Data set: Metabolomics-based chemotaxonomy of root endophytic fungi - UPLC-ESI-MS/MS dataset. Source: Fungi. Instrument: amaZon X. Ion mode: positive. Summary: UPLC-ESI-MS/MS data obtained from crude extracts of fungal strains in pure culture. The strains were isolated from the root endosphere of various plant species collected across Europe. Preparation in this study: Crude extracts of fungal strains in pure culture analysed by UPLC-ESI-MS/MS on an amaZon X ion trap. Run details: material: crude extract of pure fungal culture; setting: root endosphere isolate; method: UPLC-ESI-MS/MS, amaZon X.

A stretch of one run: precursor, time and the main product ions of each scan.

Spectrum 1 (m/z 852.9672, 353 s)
strong (>30%): 706.404 707.356
medium (5-30%): 398.317 399.366 708.334

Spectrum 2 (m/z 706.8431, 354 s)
strong (>30%): 398.360 560.343 561.345
medium (5-30%): 380.315 399.299 562.343

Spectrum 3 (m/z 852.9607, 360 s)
strong (>30%): 706.442 707.408
medium (5-30%): 398.334 708.434
weak (<5%): 399.334

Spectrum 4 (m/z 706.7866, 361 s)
strong (>30%): 398.332 560.335 561.355
medium (5-30%): 380.244 399.312 562.362
weak (<5%): 695.120

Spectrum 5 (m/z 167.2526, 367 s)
strong (>30%): 121.115 125.116
medium (5-30%): 109.126 135.019

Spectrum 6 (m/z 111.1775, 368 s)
strong (>30%): 100.522

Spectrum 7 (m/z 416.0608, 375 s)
strong (>30%): 258.046
medium (5-30%): 259.028 285.027 302.109 360.059 396.328 397.134 398.142 399.165 414.281
weak (<5%): 355.001 371.159

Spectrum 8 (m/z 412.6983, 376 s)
strong (>30%): 208.098 302.089 349.169 395.147 396.251 397.260
medium (5-30%): 155.036 267.095 274.186 315.036 377.155 382.260 384.318 393.215

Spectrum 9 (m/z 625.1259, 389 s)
strong (>30%): 607.303 608.258
medium (5-30%): 488.171 589.283 590.337
weak (<5%): 324.099 607.876

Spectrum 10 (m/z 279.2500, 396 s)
strong (>30%): 125.130 187.053 259.070 260.196 261.209 275.899
medium (5-30%): 181.115 193.084 198.988 201.076 243.230 246.960 252.022 277.334

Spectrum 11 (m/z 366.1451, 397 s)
strong (>30%): 165.116 241.994 284.110 296.011 317.116 321.987 330.209 347.112 348.007 349.143
medium (5-30%): 231.084 279.195 291.053 311.013

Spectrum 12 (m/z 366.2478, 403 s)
strong (>30%): 227.070 283.162 329.094 347.185 347.392 348.222 349.090
medium (5-30%): 217.053 255.135 305.103 309.244 334.040 346.174 346.780

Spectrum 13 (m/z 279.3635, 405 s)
strong (>30%): 125.045 135.123 148.147 188.209 191.049 196.079 213.072 234.084 250.018 254.834 255.803 259.151 260.003 261.166

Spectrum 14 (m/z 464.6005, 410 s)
strong (>30%): 446.180 447.175 448.198
medium (5-30%): 242.016 244.026 254.039 445.115
weak (<5%): 243.015 255.060 256.020 308.125 336.115 428.131 431.973

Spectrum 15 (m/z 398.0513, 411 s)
strong (>30%): 117.156 157.065 257.977 282.253 327.205 351.134 361.305 378.044 379.161 380.813 381.188 382.354 383.237
medium (5-30%): 274.959

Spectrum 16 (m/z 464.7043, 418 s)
strong (>30%): 446.198 447.200 448.187
medium (5-30%): 242.068 243.051 244.038 254.035 256.036 308.071 428.223
weak (<5%): 254.984

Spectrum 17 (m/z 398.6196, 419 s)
strong (>30%): 384.967
medium (5-30%): 283.000 310.119 355.010 356.043 372.013 379.145 380.196 381.122 382.987
weak (<5%): 253.169 335.152 352.011 352.986

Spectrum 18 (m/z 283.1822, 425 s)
strong (>30%): 225.114 239.110 241.093 247.284 253.151 255.121 263.168 265.159 268.051
medium (5-30%): 185.069 195.103 197.119 227.053 240.172

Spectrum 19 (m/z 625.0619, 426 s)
strong (>30%): 441.079 442.143 462.212 463.156 488.168 578.944 579.977 605.237 606.071 606.981 608.132 609.098 614.675
medium (5-30%): 581.160

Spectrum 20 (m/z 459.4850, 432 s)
strong (>30%): 441.130 442.123
medium (5-30%): 277.059 343.049 423.089 440.165 443.186
weak (<5%): 235.044 278.034 361.063

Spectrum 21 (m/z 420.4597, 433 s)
strong (>30%): 401.128 402.285 403.144
medium (5-30%): 149.069 271.076 384.236 385.185
weak (<5%): 203.106

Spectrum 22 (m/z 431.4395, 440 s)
strong (>30%): 187.015 403.234 413.162
medium (5-30%): 187.998 267.134 385.229 395.138 404.175 414.222 415.171
weak (<5%): 311.209

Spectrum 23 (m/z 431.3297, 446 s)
strong (>30%): 249.142
medium (5-30%): 187.052 202.981 250.175 401.206 402.199 403.184 411.173 412.175 413.194
weak (<5%): 415.225

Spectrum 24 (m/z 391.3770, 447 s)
strong (>30%): 371.197 372.193 373.165
medium (5-30%): 165.123 181.034 189.146 285.121 286.131 303.130 304.119 353.173 354.185 355.158 374.182

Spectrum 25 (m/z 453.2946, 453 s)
strong (>30%): 258.047
medium (5-30%): 259.053 284.060 405.082 417.116 435.109
weak (<5%): 242.978

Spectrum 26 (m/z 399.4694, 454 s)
strong (>30%): 357.081 381.083
medium (5-30%): 217.032 337.090 339.061 340.091 345.112 353.192 355.116 356.074 358.102 363.105 364.078 382.082

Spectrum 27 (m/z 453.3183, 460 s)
strong (>30%): 258.065 434.130 435.112
medium (5-30%): 259.065 265.001 284.039 359.054 385.107 399.123 407.998 411.092 417.130 436.215 437.199

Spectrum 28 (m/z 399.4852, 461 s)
strong (>30%): 337.049 357.071 381.115 383.143
medium (5-30%): 217.014 262.943 327.278 337.189 339.135 355.110 363.113 371.088 375.820 382.091

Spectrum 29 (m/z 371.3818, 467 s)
strong (>30%): 165.065 353.165
medium (5-30%): 189.134 193.059 233.089 259.124 325.160 343.215 354.174
weak (<5%): 139.110 163.109 166.059 201.148 203.079

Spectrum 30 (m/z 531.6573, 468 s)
strong (>30%): 513.168 515.131
medium (5-30%): 495.164 514.143
weak (<5%): 286.973 496.139 497.162 516.094

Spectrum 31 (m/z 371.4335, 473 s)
strong (>30%): 165.060 353.171
medium (5-30%): 179.076 191.141 193.065 205.049 219.102 233.113 311.231 325.235 343.168 354.119
weak (<5%): 175.131 326.202

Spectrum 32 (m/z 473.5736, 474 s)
strong (>30%): 232.944 455.239
medium (5-30%): 233.964 234.960 387.089 389.055 413.088 419.108 421.125 437.264 439.100 445.093 456.205 457.252

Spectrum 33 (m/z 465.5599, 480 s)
strong (>30%): 220.979 267.186
medium (5-30%): 222.937 268.062 302.052 383.196 439.182 447.178 449.202
weak (<5%): 249.266 265.223 419.135 437.205 448.084

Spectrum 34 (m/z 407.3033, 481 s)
strong (>30%): 198.982 321.052 389.162
medium (5-30%): 177.118 189.146 200.992 307.087 322.167 323.095 340.161 371.112 388.066 390.170 391.094

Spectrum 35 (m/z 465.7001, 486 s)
strong (>30%): 221.000 267.179 446.162 447.143
medium (5-30%): 222.992 249.175 265.150 268.202 302.090 431.120 437.156 445.143 448.142 449.144

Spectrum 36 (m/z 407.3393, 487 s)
strong (>30%): 321.113 340.186 387.125 388.100 389.147
medium (5-30%): 198.993 239.014 339.164 359.147 360.170 371.209 377.143 378.112 390.134

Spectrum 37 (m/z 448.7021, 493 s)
strong (>30%): 242.021 430.172
medium (5-30%): 243.047 244.023 310.123 431.179 432.214
weak (<5%): 198.970 256.063

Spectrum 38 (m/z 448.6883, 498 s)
strong (>30%): 242.036 244.020 430.216 431.155
medium (5-30%): 177.174 199.002 243.013 265.157 339.123 401.055 429.248 432.172
weak (<5%): 258.073 417.081

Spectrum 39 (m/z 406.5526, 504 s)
strong (>30%): 388.272 389.247
medium (5-30%): 189.182 213.162 370.259 371.258 387.169 390.242
weak (<5%): 212.149 231.172 287.185 305.159 358.262

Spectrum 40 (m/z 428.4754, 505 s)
strong (>30%): 398.246
medium (5-30%): 301.248 397.241 399.294 400.286 409.119 410.156 411.157
weak (<5%): 187.015 265.199 327.208 391.102

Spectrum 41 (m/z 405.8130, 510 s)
strong (>30%): 199.009 387.128
medium (5-30%): 139.149 201.053 227.044 267.047 377.171 388.124 389.119
weak (<5%): 213.069 237.032 293.045 359.162 363.161

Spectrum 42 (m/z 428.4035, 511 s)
strong (>30%): 398.248 409.154 411.136
medium (5-30%): 245.178 249.127 265.138 301.242 329.161 390.978 391.232 393.355 399.221 410.187 411.267

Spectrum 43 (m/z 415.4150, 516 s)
strong (>30%): 119.123 295.047
medium (5-30%): 120.148 127.126 133.143 247.050 259.062 277.000 279.088 397.184 398.153
weak (<5%): 117.142 296.043

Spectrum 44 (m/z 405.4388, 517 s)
strong (>30%): 387.126
medium (5-30%): 198.993 201.047 226.989 267.023 339.175 340.138 358.111 359.182 377.127 386.163 388.136
weak (<5%): 213.055 347.102

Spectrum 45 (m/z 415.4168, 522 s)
strong (>30%): 119.120 295.079
medium (5-30%): 120.020 127.117 133.040 151.099 247.021 276.995 279.100 397.239
weak (<5%): 145.129 251.134 258.994

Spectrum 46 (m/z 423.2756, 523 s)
strong (>30%): 405.156
medium (5-30%): 291.058 337.052 387.142 404.157 406.159 407.170
weak (<5%): 388.137

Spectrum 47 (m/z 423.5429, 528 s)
strong (>30%): 405.172
medium (5-30%): 387.150 406.182 407.144

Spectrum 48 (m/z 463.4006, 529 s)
strong (>30%): 445.120 446.123 447.126
medium (5-30%): 207.059 220.972 265.120 427.151 429.119
weak (<5%): 236.970 428.065

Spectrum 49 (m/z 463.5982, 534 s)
strong (>30%): 265.162
medium (5-30%): 220.961 266.143 399.176 435.114 445.104
weak (<5%): 437.207

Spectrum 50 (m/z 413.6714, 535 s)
strong (>30%): 187.001
medium (5-30%): 188.014 249.144 394.305 395.012 395.307
weak (<5%): 119.073 253.137 268.084 341.285 389.928

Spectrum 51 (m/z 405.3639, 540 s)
strong (>30%): 199.010 387.126 388.184
medium (5-30%): 201.023 211.006 213.023 227.008 267.011 377.165 386.258 389.161
weak (<5%): 139.126 363.207 370.271

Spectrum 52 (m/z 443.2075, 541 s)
strong (>30%): 305.035 405.160 423.178 425.151
medium (5-30%): 220.950 307.022 385.090 387.067 397.231 406.168 407.199 408.229 424.198 426.228

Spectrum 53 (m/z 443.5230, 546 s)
strong (>30%): 305.026 424.149 425.186
medium (5-30%): 258.966 306.047 307.020 385.094 406.137 407.143 408.235 423.165 426.148 427.115
weak (<5%): 415.111

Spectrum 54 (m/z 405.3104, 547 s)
strong (>30%): 387.136
medium (5-30%): 198.967 200.975 237.019 267.109 369.183 377.136 386.148 388.139
weak (<5%): 212.981 227.097 279.022 292.999 319.012

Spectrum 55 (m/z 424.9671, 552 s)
strong (>30%): 269.188 405.145
medium (5-30%): 199.002 211.148 251.215 267.123 387.140 388.145 389.139 404.780 406.109 407.182
weak (<5%): 201.040 249.124

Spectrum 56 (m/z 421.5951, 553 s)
strong (>30%): 403.122
medium (5-30%): 198.988 247.160 249.142 265.082 267.122 269.185 307.012 385.101 402.204 404.161 405.184
weak (<5%): 237.066 238.999

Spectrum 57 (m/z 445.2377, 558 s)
strong (>30%): 427.161
medium (5-30%): 220.957 428.173 429.142
weak (<5%): 285.099 425.152 426.313

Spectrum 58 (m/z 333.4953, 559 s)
strong (>30%): 317.993
medium (5-30%): 117.053 216.015 226.866 291.038 299.209 302.957 305.062 318.957 320.011
weak (<5%): 151.053 201.178 256.306 314.897

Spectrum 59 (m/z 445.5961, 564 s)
strong (>30%): 427.146
medium (5-30%): 428.162 429.115

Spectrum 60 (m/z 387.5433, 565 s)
strong (>30%): 198.992 201.047 236.951 258.040 293.055 358.056
medium (5-30%): 133.139 187.130 259.000 279.042 317.078 345.052 359.078 371.153

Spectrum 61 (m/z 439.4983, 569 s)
strong (>30%): 267.191 284.148 285.150 421.230
medium (5-30%): 241.140 265.193 266.180 268.182 283.176 286.148 293.196 385.270 403.225 422.226

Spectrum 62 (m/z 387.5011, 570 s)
strong (>30%): 199.026 258.041 277.121 358.140 369.150
medium (5-30%): 175.196 187.183 226.897 248.999 251.147 278.966 345.107 359.000 371.225

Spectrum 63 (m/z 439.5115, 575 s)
strong (>30%): 267.163 284.162 285.158 421.238
medium (5-30%): 241.111 265.108 266.163 268.196 283.124 286.226 293.239 403.236 404.232 422.283

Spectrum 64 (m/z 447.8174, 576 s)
strong (>30%): 220.961 249.131
medium (5-30%): 221.923 222.913 250.157 419.167
weak (<5%): 421.135

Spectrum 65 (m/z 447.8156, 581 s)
strong (>30%): 220.942 222.972 249.146
medium (5-30%): 221.945 250.182 429.179 431.154
weak (<5%): 419.178

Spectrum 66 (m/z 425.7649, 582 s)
strong (>30%): 407.166
medium (5-30%): 389.148 391.170 405.212 408.162 409.142
weak (<5%): 220.974 321.084 323.138 390.150

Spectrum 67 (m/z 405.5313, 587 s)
strong (>30%): 387.144
medium (5-30%): 198.992 200.985 213.031 227.013 267.069 359.137 377.118 386.169 388.134 389.117
weak (<5%): 139.177 339.140 340.207

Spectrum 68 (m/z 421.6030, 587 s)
strong (>30%): 139.168 265.043 403.112 405.129
medium (5-30%): 198.978 266.033 266.987 283.032 347.040 375.120 385.165 386.127 387.148 404.092

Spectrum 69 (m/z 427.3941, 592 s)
strong (>30%): 407.158 408.115 409.175
medium (5-30%): 220.950 288.977 341.039 353.047 389.148 390.210 391.133 399.112 406.169 406.789 410.195

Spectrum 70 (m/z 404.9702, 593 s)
strong (>30%): 198.985 385.137 387.134
medium (5-30%): 213.005 227.003 265.090 267.061 291.008 293.105 359.101 363.153 386.139 388.129
weak (<5%): 331.066

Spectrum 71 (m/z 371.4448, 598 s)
strong (>30%): 165.052 353.179
medium (5-30%): 137.127 163.064 166.051 179.051 189.149 201.144 205.050 219.168 247.101 325.155 343.191 354.230

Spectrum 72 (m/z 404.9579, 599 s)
strong (>30%): 198.993 387.123
medium (5-30%): 187.156 239.032 265.076 267.008 319.074 385.137 386.176 388.123
weak (<5%): 196.987 199.992 293.096 331.112

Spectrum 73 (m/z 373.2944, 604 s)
strong (>30%): 345.228 355.172
medium (5-30%): 121.163 137.106 165.062 177.150 191.178 203.118 221.182 327.197 346.204 356.199
weak (<5%): 163.126 231.071

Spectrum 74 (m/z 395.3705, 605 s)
strong (>30%): 186.985
medium (5-30%): 161.116 367.173
weak (<5%): 188.025 368.084

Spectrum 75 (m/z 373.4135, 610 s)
strong (>30%): 165.074 177.139 345.213 355.208
medium (5-30%): 137.074 191.145 203.180 221.150 231.082 327.197 346.219 356.203
weak (<5%): 205.089 353.196

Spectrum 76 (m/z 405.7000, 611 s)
strong (>30%): 199.018 387.160
medium (5-30%): 139.132 200.991 227.042 267.063 363.108 377.156 388.159 389.121
weak (<5%): 200.008 211.026 212.993 236.998

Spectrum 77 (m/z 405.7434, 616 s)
strong (>30%): 198.993 387.140
medium (5-30%): 171.020 197.021 201.054 212.991 235.200 267.062 319.108 321.120 377.170 386.177 388.130 389.163

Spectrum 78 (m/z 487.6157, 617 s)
strong (>30%): 427.138
medium (5-30%): 221.025 221.980 222.989 425.245 426.214 428.148 429.145
weak (<5%): 287.132

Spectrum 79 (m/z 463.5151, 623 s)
strong (>30%): 403.114
medium (5-30%): 404.117 405.110
weak (<5%): 385.188 387.094

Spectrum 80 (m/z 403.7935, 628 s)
strong (>30%): 199.017 375.145 385.093 387.137
medium (5-30%): 149.105 191.195 200.996 211.083 213.028 239.019 281.078 376.219 377.167 386.129

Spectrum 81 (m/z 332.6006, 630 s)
strong (>30%): 240.263
medium (5-30%): 161.102 187.047 189.155 241.187 253.111 271.180
weak (<5%): 197.105 200.998 254.156 272.191 313.153

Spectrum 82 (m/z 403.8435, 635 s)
strong (>30%): 198.964 385.144 387.111
medium (5-30%): 171.036 201.118 211.053 213.020 283.289 317.022 331.089 345.052 375.155 376.167 377.116

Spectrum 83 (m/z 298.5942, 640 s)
strong (>30%): 165.116 186.994 200.948 237.116 241.084 261.153 268.262 279.248 281.992
medium (5-30%): 150.178 179.115 240.147 270.266 281.157

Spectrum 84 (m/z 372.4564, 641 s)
strong (>30%): 165.049 287.120 353.229 355.241
medium (5-30%): 165.945 173.109 177.156 189.111 233.076 284.178 313.711 327.119 345.180 353.995

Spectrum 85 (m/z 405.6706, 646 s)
strong (>30%): 199.004 387.130
medium (5-30%): 200.933 213.027 215.001 239.090 267.014 281.046 359.048 377.187 388.141 389.125
weak (<5%): 219.232 345.120

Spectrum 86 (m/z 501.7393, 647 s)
strong (>30%): 427.129 429.096
medium (5-30%): 428.121
weak (<5%): 461.093 482.376

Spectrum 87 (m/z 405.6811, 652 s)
strong (>30%): 199.005 387.137 389.145
medium (5-30%): 177.175 201.060 213.030 214.987 267.061 281.070 283.075 359.156 361.141 377.170 388.125

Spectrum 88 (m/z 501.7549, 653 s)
strong (>30%): 427.165 429.147
medium (5-30%): 428.150 461.059 485.298
weak (<5%): 482.322 486.260

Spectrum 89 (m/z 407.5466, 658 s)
strong (>30%): 389.172
medium (5-30%): 177.191 199.003 361.165 362.179 363.179 379.199 390.174 391.151
weak (<5%): 121.140 211.109 213.043 221.241 380.188

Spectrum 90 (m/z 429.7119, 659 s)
strong (>30%): 220.959
medium (5-30%): 221.902 222.941 272.959 325.345 393.147 401.183 412.335
weak (<5%): 230.990

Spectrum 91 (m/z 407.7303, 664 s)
strong (>30%): 389.156
medium (5-30%): 177.231 199.015 361.192 379.182 390.147 391.127
weak (<5%): 201.013 211.081 362.199 363.195 388.212
